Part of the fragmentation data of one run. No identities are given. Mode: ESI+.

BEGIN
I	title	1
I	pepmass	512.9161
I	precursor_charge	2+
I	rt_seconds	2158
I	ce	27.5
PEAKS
588.6202 : 51
543.7628 : 50
384.8251 : 51
339.3936 : 54
300.6809 : 47
206.2041 : 53
136.7310 : 45
104.0904 : 45
99.3020 : 41
97.1543 : 42
91.9547 : 62
91.9497 : 100
74.6912 : 43
END

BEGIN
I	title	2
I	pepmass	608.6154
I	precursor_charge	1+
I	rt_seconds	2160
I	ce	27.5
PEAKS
608.6241 : 4
548.5601 : 100
548.4731 : 4
318.2930 : 3
309.1306 : 3
309.0762 : 4
145.8554 : 3
91.9548 : 5
91.9495 : 9
82.0166 : 3
62.0930 : 3
61.0695 : 2
60.9506 : 6
58.0774 : 3
END

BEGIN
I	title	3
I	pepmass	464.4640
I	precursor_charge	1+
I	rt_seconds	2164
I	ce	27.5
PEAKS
464.4656 : 100
423.7546 : 4
91.9538 : 8
91.9488 : 6
54.9329 : 3
51.0320 : 4
END

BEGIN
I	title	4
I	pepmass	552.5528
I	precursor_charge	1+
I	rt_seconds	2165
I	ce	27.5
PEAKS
492.4972 : 100
91.9512 : 5
END

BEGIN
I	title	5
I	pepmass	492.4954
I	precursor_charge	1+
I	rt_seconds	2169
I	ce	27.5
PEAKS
492.4974 : 100
341.3279 : 5
242.0385 : 4
171.8675 : 4
156.9366 : 4
91.9501 : 7
END

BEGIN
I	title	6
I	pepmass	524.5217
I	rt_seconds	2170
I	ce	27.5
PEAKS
464.4662 : 100
91.9507 : 3
END

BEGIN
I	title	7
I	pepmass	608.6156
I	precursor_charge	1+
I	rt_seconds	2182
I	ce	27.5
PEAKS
594.3049 : 4
548.5598 : 100
428.0995 : 4
364.6650 : 4
267.7615 : 3
91.9511 : 11
60.9506 : 4
END

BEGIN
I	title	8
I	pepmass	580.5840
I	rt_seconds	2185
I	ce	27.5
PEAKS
520.5292 : 100
520.4513 : 4
265.0771 : 3
211.7697 : 2
91.9504 : 7
END

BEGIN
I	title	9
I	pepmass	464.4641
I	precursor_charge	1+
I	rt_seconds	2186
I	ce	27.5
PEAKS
464.4663 : 100
357.0305 : 3
214.2347 : 3
184.0963 : 4
164.9139 : 3
161.8544 : 4
91.9537 : 7
91.9489 : 4
90.9068 : 3
52.0070 : 3
END

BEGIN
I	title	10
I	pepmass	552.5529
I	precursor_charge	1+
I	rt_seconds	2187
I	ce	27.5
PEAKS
552.5537 : 3
492.4973 : 100
91.9494 : 4
END

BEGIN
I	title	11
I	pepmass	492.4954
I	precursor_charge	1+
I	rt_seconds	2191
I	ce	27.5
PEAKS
492.4974 : 100
482.8197 : 6
240.1395 : 5
91.9528 : 10
78.9001 : 5
69.9608 : 4
END

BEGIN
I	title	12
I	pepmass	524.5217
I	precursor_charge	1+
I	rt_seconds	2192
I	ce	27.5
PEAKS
464.4660 : 100
91.9511 : 2
END

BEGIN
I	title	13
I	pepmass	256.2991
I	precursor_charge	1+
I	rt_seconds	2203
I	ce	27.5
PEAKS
256.3006 : 100
60.0810 : 1
END

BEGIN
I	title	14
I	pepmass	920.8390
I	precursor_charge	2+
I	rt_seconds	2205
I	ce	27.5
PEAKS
1315.7401 : 7
1262.8226 : 7
1257.9639 : 6
1007.7687 : 7
863.7818 : 6
512.9171 : 7
444.9322 : 36
430.9173 : 21
380.9240 : 6
376.9433 : 52
364.1960 : 5
362.9269 : 49
308.9559 : 9
294.9417 : 11
273.4300 : 6
258.2571 : 5
240.9910 : 6
240.9678 : 70
239.8951 : 5
226.9522 : 100
172.9808 : 6
158.9646 : 14
END

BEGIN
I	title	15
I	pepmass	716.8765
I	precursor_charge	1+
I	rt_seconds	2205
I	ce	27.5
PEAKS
565.9600 : 18
557.5439 : 20
524.6116 : 18
473.4936 : 17
279.2306 : 16
240.9674 : 100
226.9520 : 98
172.9805 : 28
165.8620 : 14
152.0214 : 14
91.9535 : 38
90.9773 : 20
76.9777 : 12
END

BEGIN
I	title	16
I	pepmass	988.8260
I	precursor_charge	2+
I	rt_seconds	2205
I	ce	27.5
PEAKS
1212.5082 : 8
1146.6677 : 9
823.1147 : 8
512.9164 : 10
501.7731 : 6
444.9301 : 60
430.9138 : 38
397.0435 : 7
376.9425 : 62
370.0967 : 7
362.9270 : 42
308.9550 : 15
306.8488 : 6
294.9408 : 8
250.1220 : 6
240.9677 : 69
226.9519 : 100
177.6277 : 5
158.9643 : 11
155.0348 : 4
END

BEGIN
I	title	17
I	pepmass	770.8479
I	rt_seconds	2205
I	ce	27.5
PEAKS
449.9650 : 6
362.9285 : 13
345.9554 : 5
317.2626 : 5
226.9521 : 100
158.9644 : 14
157.8337 : 6
131.9124 : 5
91.9541 : 14
91.9480 : 9
90.9770 : 9
END

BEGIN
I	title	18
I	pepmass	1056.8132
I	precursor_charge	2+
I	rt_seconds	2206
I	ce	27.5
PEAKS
2105.6157 : 14
908.4556 : 11
796.6880 : 12
748.8122 : 12
731.7876 : 10
444.9310 : 74
430.9145 : 48
376.9419 : 64
362.9968 : 11
362.9267 : 60
361.9659 : 9
354.1938 : 9
308.9542 : 10
294.9392 : 10
240.9677 : 47
226.9521 : 100
172.9796 : 9
158.9648 : 15
END

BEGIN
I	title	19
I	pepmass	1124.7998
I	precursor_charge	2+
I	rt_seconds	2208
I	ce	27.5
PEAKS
931.3198 : 68
922.8536 : 73
444.9311 : 98
430.9160 : 88
388.7397 : 55
376.9438 : 80
362.9294 : 83
330.3072 : 48
299.9714 : 51
297.8484 : 56
295.0941 : 52
240.9677 : 92
226.9521 : 100
207.8106 : 48
200.6922 : 43
193.8427 : 41
END

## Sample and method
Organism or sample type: Mus musculus
Mass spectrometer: Thermo Q Exactive Orbitrap
Study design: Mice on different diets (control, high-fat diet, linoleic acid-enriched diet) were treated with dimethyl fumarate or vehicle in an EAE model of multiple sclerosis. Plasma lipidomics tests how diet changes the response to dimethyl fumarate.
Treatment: dimethyl fumarate
Material: blood plasma
Medium: high-fat diet
This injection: diet: HFD
Title: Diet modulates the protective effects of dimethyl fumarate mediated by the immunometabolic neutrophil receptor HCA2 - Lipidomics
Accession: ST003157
